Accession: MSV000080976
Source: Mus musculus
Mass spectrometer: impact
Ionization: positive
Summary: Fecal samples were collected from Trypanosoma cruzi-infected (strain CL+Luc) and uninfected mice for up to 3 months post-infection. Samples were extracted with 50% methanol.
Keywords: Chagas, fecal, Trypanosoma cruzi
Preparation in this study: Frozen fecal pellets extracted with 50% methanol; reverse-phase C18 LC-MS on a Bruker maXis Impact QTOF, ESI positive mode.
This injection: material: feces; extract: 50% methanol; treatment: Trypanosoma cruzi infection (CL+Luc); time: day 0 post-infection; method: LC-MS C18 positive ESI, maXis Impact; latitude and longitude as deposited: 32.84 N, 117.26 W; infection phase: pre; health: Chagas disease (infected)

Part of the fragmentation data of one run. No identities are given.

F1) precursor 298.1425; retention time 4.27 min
m/z	rel_int
79.062	3
85.034	4
91.058	4
95.090	4
105.073	7
107.091	7
117.075	4
119.092	8
121.104	5
131.090	8
133.101	4
135.088	3
143.090	5
145.105	8
147.120	9
155.088	4
156.094	4
157.104	8
159.123	6
161.100	4
161.136	10
163.972	53
169.104	4
171.120	5
181.983	94
182.982	3
183.981	7
187.152	3
199.993	100
200.996	4
213.165	4
215.122	4
218.003	15
237.161	3
240.994	4
253.195	4

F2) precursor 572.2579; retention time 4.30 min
m/z	rel_int
86.103	9
89.065	10
126.024	22
145.106	6
157.107	11
159.095	7
161.137	8
184.076	8
202.110	14
213.125	8
241.158	6
258.110	10
335.239	7
337.254	7
345.146	8
355.266	7
462.270	32
480.278	17
500.218	9
516.187	53
517.193	16
518.231	18
520.228	7
534.200	77
535.203	26
536.234	68
537.237	18
538.240	10
552.211	100
553.215	39
554.247	82
554.758	8
555.249	31
556.206	6
570.242	89
572.254	34

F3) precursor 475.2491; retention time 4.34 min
m/z	rel_int
85.034	30
105.074	8
109.106	12
122.031	18
123.121	13
126.025	38
130.054	10
130.091	27
131.075	11
144.105	14
145.104	10
147.121	8
149.137	8
151.115	19
159.120	13
164.042	10
169.125	22
173.135	11
180.105	38
189.130	9
199.149	10
247.088	10
253.116	9
253.147	56
254.147	11
269.107	8
273.104	10
333.174	16
337.259	9
351.186	41
369.197	25
405.247	100
406.249	19
433.151	11
451.169	22
475.247	82

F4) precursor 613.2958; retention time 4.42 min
m/z	rel_int
136.079	8
148.008	5
202.088	6
207.115	10
235.110	9
313.153	9
321.160	12
325.155	11
334.178	4
337.253	8
343.168	63
344.172	14
365.149	100
366.153	26
367.161	5
399.128	6
462.269	21
463.271	6
466.234	4
480.280	5
484.252	5
489.229	5
490.230	26
491.236	9
502.259	4
506.197	10
518.223	5
520.271	5
536.236	40
537.238	12
538.237	5
554.248	7
569.307	4
591.317	32
592.320	15
613.301	65

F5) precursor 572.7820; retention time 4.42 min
m/z	rel_int
126.025	3
130.056	4
283.169	2
315.139	3
324.142	4
343.167	100
344.171	23
345.173	4
399.124	4
462.269	4
466.232	8
467.242	9
468.245	4
471.312	3
489.318	3
490.326	2
500.219	4
516.197	3
517.191	3
518.225	12
519.231	5
520.221	2
534.212	8
535.228	2
536.234	32
537.238	8
538.237	4
552.228	24
553.233	7
554.246	41
555.249	16
556.247	6
557.239	2
569.292	3
570.240	22
571.251	8

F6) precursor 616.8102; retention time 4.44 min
m/z	rel_int
120.085	31
136.079	80
148.007	65
206.120	93
207.117	100
213.089	29
235.110	93
277.194	57
334.177	28
343.169	24
360.160	19
365.148	79
366.152	41
373.177	75
395.256	45
454.271	70
455.262	15
462.267	29
463.271	21
464.220	21
465.226	25
469.256	35
472.282	60
484.249	49
485.255	14
490.227	18
502.259	48
503.267	14
520.269	69
521.272	16
522.252	16
536.238	24
538.280	15
613.300	22
614.302	26
615.307	22

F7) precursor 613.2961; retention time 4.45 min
m/z	rel_int
120.085	21
136.079	53
148.007	13
175.122	9
202.088	8
207.116	62
213.091	12
235.109	39
305.164	9
313.154	7
321.159	7
325.151	9
334.175	15
337.254	15
343.165	47
344.171	15
365.148	100
366.154	30
462.267	43
463.271	16
464.264	7
469.257	19
480.275	13
484.251	13
490.232	26
491.237	10
502.258	11
506.201	9
520.269	14
534.217	8
536.236	38
537.238	11
554.247	9
591.319	28
592.317	9
613.299	64

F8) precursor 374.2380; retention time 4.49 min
m/z	rel_int
67.060	14
79.058	9
81.075	53
87.031	11
91.059	14
93.076	26
95.090	100
101.046	8
105.075	18
107.090	34
109.105	57
119.090	23
121.105	33
123.086	10
123.120	17
131.089	17
133.106	28
135.121	44
137.136	12
145.105	30
147.121	32
149.101	11
149.137	18
157.107	13
159.120	17
161.137	33
163.150	12
173.137	13
179.147	14
211.120	10
243.212	15
261.225	34
279.233	36
295.212	25
313.223	27
374.236	19

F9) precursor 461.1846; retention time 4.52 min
m/z	rel_int
84.050	5
102.060	5
119.089	6
120.085	6
126.026	10
130.052	7
137.063	12
147.119	12
148.063	5
156.080	5
173.134	5
199.150	6
208.071	6
253.200	7
265.095	6
275.097	7
280.263	8
314.105	8
315.099	5
323.118	8
328.120	6
336.112	10
343.133	5
359.130	5
364.145	11
372.152	11
373.142	12
384.151	10
384.653	8
393.161	9
393.666	6
418.269	7
438.677	6
459.236	7
459.285	8
461.184	100

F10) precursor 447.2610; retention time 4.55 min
m/z	rel_int
81.073	3
109.104	5
110.077	6
124.080	5
133.035	3
133.104	5
134.035	4
135.120	5
137.064	9
143.087	4
145.105	9
147.119	5
151.118	4
159.121	7
173.137	4
185.135	6
199.151	6
211.146	4
213.168	4
227.183	4
239.181	6
251.181	4
253.196	12
255.215	7
269.194	5
271.207	8
279.233	4
287.205	4
293.213	4
351.186	4
375.237	87
376.239	23
395.295	10
413.310	6
445.256	10
447.258	100

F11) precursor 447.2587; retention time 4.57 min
m/z	rel_int
93.075	4
107.089	5
109.106	6
110.075	7
121.105	4
131.091	6
133.105	6
134.030	3
135.122	3
137.064	7
140.111	3
145.106	10
147.120	7
149.137	5
151.115	4
156.082	4
157.104	3
159.121	3
163.116	5
173.136	4
213.168	5
253.199	6
254.201	4
271.208	8
332.134	4
351.179	7
369.199	3
375.237	95
376.239	18
377.240	4
389.255	3
395.298	6
397.309	4
445.212	3
445.258	8
447.257	100

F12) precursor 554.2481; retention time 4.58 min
m/z	rel_int
126.026	2
133.067	2
137.062	5
147.120	2
148.008	5
173.134	3
175.043	2
177.057	2
222.082	2
249.079	2
250.146	3
253.197	2
267.169	2
301.102	3
337.253	2
395.299	2
427.218	2
453.298	3
462.266	3
484.255	3
500.216	3
516.208	2
518.225	9
519.224	2
520.277	4
534.221	9
535.220	2
536.237	27
537.237	7
538.248	3
551.261	3
551.362	5
552.230	44
552.296	2
552.359	3
554.247	100

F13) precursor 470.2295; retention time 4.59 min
m/z	rel_int
93.072	8
109.105	8
110.074	7
120.085	6
135.123	5
139.056	6
143.086	4
145.106	8
149.097	5
159.122	5
161.135	7
166.056	6
197.137	8
199.151	7
213.167	7
225.165	4
226.165	6
227.188	5
245.199	5
247.090	4
253.195	5
269.105	6
271.207	5
287.142	9
327.134	6
345.146	100
346.146	30
351.186	9
367.181	5
379.306	4
397.314	7
451.167	5
467.188	5
467.274	10
468.244	7
468.294	8

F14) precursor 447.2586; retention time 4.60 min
m/z	rel_int
93.076	5
95.090	7
99.088	4
105.075	4
107.089	5
110.076	6
120.084	4
121.104	5
131.088	6
133.104	7
135.119	6
136.066	4
145.104	12
147.119	4
148.008	9
156.080	8
157.105	5
159.121	5
163.118	5
165.094	11
173.137	5
187.153	5
211.150	4
213.167	7
223.149	5
225.165	4
253.196	5
269.192	5
271.208	14
375.238	70
376.240	17
389.249	6
395.288	4
397.314	8
445.255	11
447.257	100

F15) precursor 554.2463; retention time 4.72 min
m/z	rel_int
95.089	1
126.024	1
148.008	3
159.121	1
177.058	1
249.164	1
251.182	1
253.196	1
269.194	1
373.196	1
379.304	1
397.309	1
399.326	1
453.296	1
455.313	21
456.318	5
457.318	1
473.324	4
474.326	2
484.243	1
498.217	1
500.213	1
518.226	1
518.299	1
518.326	1
520.277	1
523.293	1
536.237	10
537.244	3
538.236	1
551.369	2
552.173	1
552.232	3
552.368	1
552.393	1
554.246	100

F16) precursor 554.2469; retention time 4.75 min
m/z	rel_int
107.090	1
133.104	1
137.062	1
143.088	1
148.007	2
159.118	2
177.058	2
253.200	1
269.193	1
331.085	1
379.303	2
397.314	1
421.274	2
439.285	2
455.315	57
456.318	18
457.317	3
473.326	14
474.326	3
475.333	1
500.218	1
518.225	3
518.331	1
536.239	8
537.238	3
551.373	4
552.239	3
552.378	1
554.247	100

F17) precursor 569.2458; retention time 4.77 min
m/z	rel_int
355.266	5
373.277	3
393.211	6
397.312	3
411.219	14
412.223	4
429.236	17
430.228	3
445.229	4
446.233	3
447.244	20
448.249	3
463.237	3
465.252	7
469.294	7
471.279	12
472.281	4
487.300	3
489.291	4
491.182	4
495.321	3
509.190	7
516.192	3
527.199	47
528.208	7
529.202	7
543.196	4
545.208	18
546.214	5
551.235	10
552.237	4
566.366	5
567.238	4
567.331	4
567.383	5
569.246	100

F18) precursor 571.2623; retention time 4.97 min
m/z	rel_int
159.120	2
166.090	3
182.086	2
355.265	6
356.268	2
373.278	2
381.314	2
393.289	2
399.326	2
411.221	3
429.229	3
437.272	2
455.280	2
455.314	2
457.327	3
471.308	23
472.311	7
473.292	2
488.303	2
511.203	3
517.231	2
521.277	2
522.276	6
522.779	2
527.197	3
535.242	9
536.240	3
539.237	2
545.211	2
551.235	3
552.243	2
553.250	26
554.254	9
555.252	5
569.245	28
571.261	100

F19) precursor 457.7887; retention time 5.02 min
m/z	rel_int
85.033	9
107.091	13
109.105	9
119.089	12
121.103	8
130.090	8
131.073	7
133.106	10
135.122	17
145.106	9
147.122	8
149.136	8
159.120	24
161.136	10
173.137	7
195.138	6
199.149	7
253.195	6
287.126	10
333.176	7
351.182	9
353.200	8
353.250	8
355.263	31
356.267	7
373.275	7
387.236	10
389.251	100
390.258	12
427.201	10
429.232	16
431.273	8
445.201	11
447.244	25
448.245	7
455.233	14

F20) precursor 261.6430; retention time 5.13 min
m/z	rel_int
93.075	20
95.090	23
97.971	20
105.075	28
107.090	41
131.089	14
133.106	20
139.010	17
145.104	42
147.120	27
153.026	19
157.019	27
157.106	27
159.120	32
160.069	19
169.074	37
169.104	14
173.093	17
175.030	23
176.081	20
182.097	16
189.049	14
189.088	15
193.042	23
195.088	14
197.051	16
199.150	21
205.111	21
207.056	30
214.114	38
217.077	23
222.112	16
223.120	100
231.118	14
232.124	23
255.178	15

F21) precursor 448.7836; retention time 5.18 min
m/z	rel_int
81.075	3
93.075	3
95.090	4
105.074	3
107.089	4
119.089	4
121.105	4
133.106	5
135.120	4
145.105	5
147.121	6
149.136	3
159.120	12
161.137	6
173.137	3
195.141	5
199.153	3
213.166	3
337.254	6
353.247	3
355.265	26
356.268	8
373.277	6
410.258	4
410.763	4
411.222	7
427.216	7
429.232	39
430.232	10
437.275	4
437.776	3
445.227	11
446.235	3
446.278	7
446.781	5
447.243	100

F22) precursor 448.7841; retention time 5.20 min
m/z	rel_int
81.075	3
93.075	4
95.090	6
105.073	3
107.090	5
119.089	5
133.105	6
135.121	8
145.105	5
147.120	8
149.137	4
157.104	4
159.120	13
161.136	6
171.120	3
173.133	3
177.130	5
195.140	5
199.149	6
213.166	4
337.257	9
353.248	5
355.264	31
356.272	10
373.275	7
410.262	6
411.225	7
427.217	10
429.233	36
430.236	9
437.274	3
445.228	17
446.236	4
446.280	9
446.785	4
447.243	100

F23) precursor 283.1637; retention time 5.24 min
m/z	rel_int
91.059	8
93.074	10
95.090	17
105.074	13
107.090	14
109.106	8
119.090	11
121.105	9
131.090	11
133.105	10
147.120	10
157.107	9
159.122	19
161.136	10
178.103	10
180.086	7
181.093	7
183.090	8
187.109	12
190.097	10
191.111	7
196.096	22
197.111	15
200.116	21
203.105	9
205.109	7
206.118	30
214.117	12
215.123	77
218.128	9
223.120	20
224.128	100
232.126	10
233.133	27
251.100	9
269.111	8

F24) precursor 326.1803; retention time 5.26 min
m/z	rel_int
93.073	5
95.092	4
99.050	3
110.070	3
133.106	4
139.024	6
202.099	11
207.103	4
208.103	29
209.110	9
215.109	10
219.093	3
222.121	4
222.188	38
223.187	10
229.109	4
232.115	4
238.112	48
239.117	9
239.146	17
245.120	22
257.127	4
259.116	4
268.124	100
269.127	7
275.135	11
298.134	72
299.141	5

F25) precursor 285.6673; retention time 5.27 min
m/z	rel_int
93.074	8
95.090	14
98.980	9
105.075	16
107.090	10
109.106	11
119.089	11
121.106	7
131.091	8
133.103	10
145.104	12
147.121	9
157.105	7
159.121	23
161.135	8
173.095	7
181.091	11
187.097	9
190.097	11
191.109	11
196.097	20
197.112	12
200.117	15
203.105	7
205.107	11
206.116	36
209.125	7
211.120	7
214.116	15
215.123	78
223.120	19
224.127	100
232.128	7
233.132	27
269.108	12
271.124	10

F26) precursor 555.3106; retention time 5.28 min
m/z	rel_int
84.050	2
85.033	12
91.059	3
95.090	1
105.074	5
107.090	1
109.105	1
119.089	10
121.105	1
122.031	6
123.121	2
130.053	21
130.090	5
133.105	6
144.105	14
145.107	2
147.120	3
160.047	5
161.136	2
162.025	3
164.042	6
183.068	3
189.167	17
190.170	3
203.182	3
231.177	2
243.149	5
267.162	2
331.192	1
333.207	11
334.213	2
392.281	2
394.296	3
426.267	4
553.293	5
555.310	100

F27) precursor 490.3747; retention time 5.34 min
m/z	rel_int
85.033	32
86.036	2
95.089	2
97.105	1
107.089	2
109.105	2
121.105	2
128.074	1
135.120	3
139.116	1
144.105	9
147.120	2
149.136	1
157.054	1
203.109	1
219.213	3
237.222	5
238.227	1
255.165	1
283.190	1
311.258	3
312.263	1
329.268	1
339.255	15
340.259	4
443.314	1
445.227	3
447.246	2
463.237	9
464.244	2
465.249	2
481.248	4
482.248	1
487.299	1
488.354	1
490.375	100

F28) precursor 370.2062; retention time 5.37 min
m/z	rel_int
95.090	8
105.074	12
107.090	20
119.090	22
121.105	8
131.089	9
133.105	21
135.121	8
143.090	6
145.105	22
147.120	24
157.104	12
159.121	25
161.136	13
171.120	9
173.136	11
183.119	7
185.136	16
187.151	10
199.151	17
201.166	6
211.151	15
213.167	21
225.166	6
227.146	8
227.182	11
229.161	7
239.182	8
245.156	13
247.172	24
254.205	12
259.171	8
261.187	13
273.187	8
355.265	100
356.269	9

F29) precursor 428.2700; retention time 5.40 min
m/z	rel_int
85.033	3
107.090	3
119.089	2
133.105	3
135.121	2
145.105	4
147.120	6
159.120	5
161.136	4
173.136	3
185.135	3
199.151	5
211.151	2
213.167	7
227.147	2
227.182	4
245.156	6
247.172	5
254.205	3
259.172	2
261.187	4
273.187	3
287.222	2
319.244	2
337.254	4
355.265	100
356.268	25
357.271	3
373.275	11
374.278	3
393.213	4
411.222	12
412.225	3

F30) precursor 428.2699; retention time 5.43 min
m/z	rel_int
107.090	3
119.089	2
121.105	2
133.105	3
135.121	2
145.105	5
147.120	6
159.120	5
161.136	4
173.136	2
185.135	2
199.151	5
211.150	2
213.166	8
227.182	4
245.156	7
247.171	4
254.204	3
255.212	2
259.171	2
261.187	4
273.187	2
319.244	2
337.255	4
355.265	100
356.268	25
357.272	3
373.275	8
393.211	4
411.221	12
412.226	3

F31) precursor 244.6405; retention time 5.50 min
m/z	rel_int
79.059	13
81.075	25
91.058	20
95.092	16
97.972	43
105.074	41
107.090	33
115.981	13
119.089	19
130.051	15
131.090	25
133.103	20
143.089	14
145.104	16
146.111	20
147.119	14
157.105	20
159.120	20
161.075	13
169.073	19
170.082	45
175.030	14
177.092	13
183.088	21
185.053	16
185.136	23
193.040	18
196.096	17
197.107	26
203.064	18
203.104	21
206.117	39
215.122	37
224.128	100
233.133	34
239.180	15

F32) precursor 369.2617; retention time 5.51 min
m/z	rel_int
85.033	4
91.058	5
95.090	7
105.074	5
107.090	8
109.106	5
119.089	9
121.104	5
131.090	4
133.104	8
135.120	7
145.105	21
147.120	12
157.106	6
159.120	18
161.135	7
171.119	4
173.133	6
185.135	9
199.150	17
211.151	6
213.166	15
225.168	4
227.146	7
227.181	9
239.182	10
245.156	11
247.171	8
254.205	14
255.213	4
259.173	5
273.186	6
287.201	4
337.251	5
355.264	82
369.262	100

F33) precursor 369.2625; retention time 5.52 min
m/z	rel_int
91.059	4
93.074	6
95.091	7
105.074	8
107.090	10
109.103	5
119.089	13
131.089	7
133.104	10
135.120	6
143.090	5
145.104	19
147.119	13
157.105	8
159.120	17
161.135	8
171.119	8
173.137	6
185.135	11
187.152	5
197.136	5
199.150	14
201.168	4
209.136	4
211.151	5
213.165	15
225.164	4
227.144	4
227.182	8
239.182	19
245.155	9
247.170	6
254.203	21
273.188	10
355.264	69
369.263	100

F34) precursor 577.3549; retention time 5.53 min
m/z	rel_int
142.943	1
447.290	1
465.254	1
483.281	1
505.259	1
505.334	31
506.340	9
507.341	2
577.356	100

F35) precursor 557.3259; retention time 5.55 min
m/z	rel_int
85.033	24
93.075	5
107.089	6
109.105	4
119.092	5
121.106	7
122.031	15
130.052	18
130.090	14
131.074	14
133.103	4
135.121	7
144.104	18
148.100	4
164.040	13
183.068	6
189.167	8
191.182	13
203.181	7
231.177	6
242.141	4
243.147	5
246.153	4
274.115	8
333.209	18
334.213	4
335.222	21
336.223	7
378.264	4
394.297	7
426.265	4
428.284	5
431.252	4
456.319	5
555.310	100
557.325	99

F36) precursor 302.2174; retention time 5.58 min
m/z	rel_int
67.061	15
69.075	10
79.059	10
81.075	58
82.080	6
83.054	7
83.092	5
91.059	13
93.075	5
95.090	91
97.107	12
105.074	13
107.092	21
109.070	8
109.106	66
119.090	28
121.103	14
123.121	22
124.090	5
133.105	51
134.109	5
137.099	12
145.106	7
147.120	29
149.136	12
151.115	9
159.122	5
161.134	10
163.151	20
165.130	6
165.168	100
189.167	43
190.170	6
197.134	7
207.175	6

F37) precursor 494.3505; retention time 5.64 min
m/z	rel_int
85.034	34
95.090	7
123.048	58
131.091	7
133.103	10
135.121	7
144.105	8
147.120	8
149.097	8
151.119	7
159.120	7
161.133	9
187.153	8
213.159	7
305.250	17
333.244	82
334.250	16
351.266	7
355.265	9
411.228	11
417.244	8
429.233	12
431.259	7
435.276	12
436.277	8
447.242	50
448.246	8
449.262	9
453.258	8
456.153	12
465.253	100
466.254	20
467.269	13
483.264	20
491.295	7
494.347	88

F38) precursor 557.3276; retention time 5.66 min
m/z	rel_int
79.060	2
81.075	2
85.034	19
93.073	2
95.089	2
107.090	2
121.106	5
122.030	6
130.054	3
130.090	13
131.076	2
135.121	4
144.107	14
148.102	3
149.135	3
159.121	2
164.040	7
191.183	3
199.153	2
203.119	2
205.199	3
215.184	2
233.191	2
242.143	3
243.151	2
251.204	3
274.111	6
335.225	32
336.228	8
380.286	8
381.284	2
396.313	3
427.325	3
428.289	2
555.306	4
557.326	100

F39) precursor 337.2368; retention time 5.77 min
m/z	rel_int
95.091	2
105.075	1
124.112	1
133.105	1
159.121	1
231.096	2
247.088	1
279.238	1
319.218	1
335.192	3
335.222	10
337.237	100

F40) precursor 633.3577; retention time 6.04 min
m/z	rel_int
79.060	2
85.033	12
91.058	3
93.075	2
95.090	2
105.074	2
107.089	2
117.074	3
119.089	3
121.105	2
122.030	5
129.074	2
130.053	3
130.090	11
131.090	5
133.105	3
143.088	2
144.106	11
145.106	3
147.122	2
148.100	3
159.120	2
164.042	4
171.120	2
183.067	3
185.136	2
243.147	2
274.112	6
411.253	6
412.259	2
456.310	3
472.342	3
473.346	2
504.314	2
563.379	3
633.357	100
